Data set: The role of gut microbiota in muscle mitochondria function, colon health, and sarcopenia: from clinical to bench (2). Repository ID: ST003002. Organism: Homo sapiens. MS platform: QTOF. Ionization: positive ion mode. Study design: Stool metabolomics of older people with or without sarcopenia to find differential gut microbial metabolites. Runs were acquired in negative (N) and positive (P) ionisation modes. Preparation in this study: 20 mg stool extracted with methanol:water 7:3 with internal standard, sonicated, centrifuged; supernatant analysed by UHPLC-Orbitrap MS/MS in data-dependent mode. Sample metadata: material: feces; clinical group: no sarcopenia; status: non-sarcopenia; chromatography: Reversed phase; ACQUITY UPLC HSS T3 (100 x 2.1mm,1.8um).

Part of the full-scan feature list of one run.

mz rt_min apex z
164.144 3.45 1.0e3 -
249.135 3.45 4.5e2 -
358.176 3.45 3.6e2 -
338.207 3.45 3.1e2 -
253.180 3.46 1.2e3 -
72.081 3.46 5.7e2 -
283.114 3.46 4.9e2 -
193.973 3.46 2.5e2 -
311.182 3.46 7.9e2 -
223.170 3.46 7.1e2 -
327.139 3.47 3.1e2 -
153.091 3.48 4.2e2 -
293.136 3.49 3.5e2 -
141.091 3.49 3.0e2 -
130.159 3.49 2.9e2 -
261.159 3.50 6.0e2 -
199.095 3.51 2.9e2 -
541.262 3.51 4.4e2 -
323.149 3.51 3.4e2 -
262.164 3.51 3.4e2 -
131.930 3.51 3.0e2 -
100.077 3.51 2.7e2 -
191.107 3.52 1.3e3 -
163.112 3.52 7.4e2 -
202.180 3.52 6.5e2 -
170.117 3.52 6.3e2 -
210.114 3.52 4.5e2 -
304.166 3.52 4.1e2 -
149.096 3.52 3.1e2 -
269.137 3.53 5.8e2 -
245.137 3.53 5.7e2 -
95.049 3.53 5.3e2 -
283.093 3.53 5.2e2 -
192.066 3.53 4.8e2 -
93.070 3.53 4.3e2 -
285.130 3.53 3.9e2 -
341.152 3.53 3.7e2 -
404.181 3.53 3.6e2 -
195.102 3.53 3.6e2 -
147.047 3.54 3.9e2 -
450.248 3.55 4.4e2 -
151.075 3.55 3.8e2 -
141.040 3.55 3.7e2 -
343.166 3.55 3.5e2 -
243.120 3.55 3.5e2 -
193.122 3.56 6.7e2 -
135.117 3.56 5.9e2 -
198.128 3.56 5.9e2 -
333.166 3.56 5.2e2 -
79.055 3.56 5.1e2 -
287.113 3.56 4.6e2 -
275.131 3.56 3.2e2 -
323.158 3.56 7.9e2 -
195.138 3.56 4.5e2 -
345.142 3.56 3.6e2 -
107.086 3.56 3.6e2 -
81.033 3.56 3.2e2 -
344.254 3.57 5.6e2 -
213.148 3.57 3.8e2 -
271.151 3.58 5.6e2 -
427.136 3.58 5.0e2 -
199.028 3.58 3.9e2 -
287.141 3.59 3.7e2 -
160.075 3.59 3.4e2 -
342.201 3.59 3.1e2 -
327.133 3.60 9.1e2 -
319.130 3.60 7.0e2 -
341.110 3.60 5.9e2 -
248.089 3.61 6.5e2 -
180.102 3.61 6.0e2 -
453.341 3.61 5.9e2 -
211.096 3.61 2.5e2 -
226.108 3.62 4.6e2 -
323.195 3.63 8.3e2 -
302.150 3.63 2.9e2 -
169.122 3.63 2.6e2 -
241.104 3.64 6.4e2 -
87.044 3.65 9.0e2 -
357.181 3.65 9.0e2 -
325.173 3.65 4.5e2 -
182.081 3.66 4.7e2 -
293.185 3.66 4.5e2 -
347.158 3.66 4.0e2 -
164.070 3.66 3.3e2 -
138.092 3.67 1.1e3 -
427.136 3.67 4.8e2 -
345.144 3.67 4.7e2 -
210.112 3.67 4.1e2 -
110.097 3.68 5.3e2 -
205.122 3.68 4.6e2 -
253.105 3.68 3.5e2 -
279.120 3.69 7.8e2 -
207.100 3.69 7.0e2 -
251.126 3.69 6.8e2 -
450.154 3.69 3.4e2 -
309.180 3.69 3.3e2 -
211.133 3.70 1.2e3 -
151.112 3.70 4.0e2 -
125.060 3.70 2.8e2 -
179.107 3.71 9.0e2 -
165.091 3.71 7.7e2 -
243.123 3.71 6.2e2 -
223.095 3.71 4.8e2 -
119.085 3.71 3.6e2 -
281.076 3.71 3.0e2 -
186.113 3.71 5.6e2 -
91.055 3.71 4.8e2 -
285.129 3.71 3.9e2 -
133.102 3.71 3.6e2 -
181.123 3.72 1.2e3 -
281.136 3.72 8.7e2 -
342.228 3.72 4.3e2 -
613.338 3.73 7.2e2 -
174.112 3.73 6.9e2 -
151.075 3.74 3.5e2 -
300.264 3.75 6.2e2 -
323.147 3.75 3.3e2 -
215.128 3.75 2.7e2 -
137.096 3.76 3.3e2 -
81.070 3.76 7.1e2 -
241.143 3.76 6.2e2 -
263.126 3.76 5.2e2 -
104.993 3.76 3.8e2 -
120.081 3.76 3.1e2 -
109.065 3.77 5.4e2 -
271.152 3.78 6.7e2 -
237.142 3.78 5.6e2 -
315.086 3.78 3.6e2 -
337.068 3.79 3.6e2 -
107.049 3.79 3.4e2 -
256.964 3.80 1.1e3 -
249.110 3.80 7.7e2 -
99.044 3.80 7.3e2 -
81.033 3.80 4.8e2 -
153.091 3.80 2.6e2 -
169.085 3.80 2.3e2 -
167.106 3.81 1.1e3 -
393.192 3.81 4.5e2 -
392.245 3.81 3.7e2 -
149.096 3.81 3.6e2 -
70.981 3.81 2.9e2 -
289.118 3.81 9.6e2 -
71.050 3.81 3.4e2 -
657.364 3.82 5.8e2 -
230.078 3.82 5.4e2 -
127.075 3.82 4.2e2 -
194.116 3.82 3.3e2 -
378.239 3.82 3.2e2 -
208.097 3.83 6.8e2 -
172.134 3.83 4.4e2 -
85.065 3.84 4.8e2 -
163.132 3.84 4.4e2 -
141.091 3.84 3.6e2 -
155.107 3.85 5.2e2 -
111.044 3.85 3.5e2 -
69.994 3.85 3.1e2 -
221.116 3.86 7.6e2 -
385.219 3.86 5.3e2 -
267.158 3.86 4.4e2 -
181.105 3.87 6.3e2 -
95.086 3.87 6.2e2 -
119.085 3.87 4.9e2 -
182.112 3.87 4.3e2 -
307.014 3.87 4.1e2 -
163.112 3.87 4.0e2 -
107.021 3.87 3.5e2 -
77.039 3.87 2.9e2 -
86.507 3.88 7.2e2 -
268.135 3.88 3.1e2 -
116.107 3.89 4.8e2 -
137.097 3.89 2.7e2 -
273.064 3.90 8.1e2 -
253.105 3.90 2.7e2 -
270.143 3.90 5.4e2 -
130.159 3.90 4.3e2 -
71.050 3.90 3.6e2 -
226.108 3.91 1.2e3 -
696.436 3.91 9.7e2 -
294.170 3.91 7.4e2 -
166.087 3.91 5.2e2 -
701.390 3.91 4.1e2 -
183.138 3.92 4.3e2 -
353.155 3.92 3.1e2 -
151.075 3.92 2.9e2 -
237.110 3.93 7.8e2 -
386.160 3.93 4.7e2 -
329.243 3.93 3.4e2 -
67.055 3.93 2.8e2 -
426.151 3.94 7.6e2 -
240.124 3.94 3.1e2 -
159.992 3.95 2.8e2 -
113.097 3.95 2.8e2 -
295.115 3.95 2.5e2 -
341.154 3.95 2.7e2 -
125.096 3.96 4.7e2 -
107.086 3.96 3.5e2 -
183.101 3.97 9.9e2 -
223.132 3.97 8.8e2 -
311.146 3.97 5.8e2 -
191.081 3.97 5.2e2 -
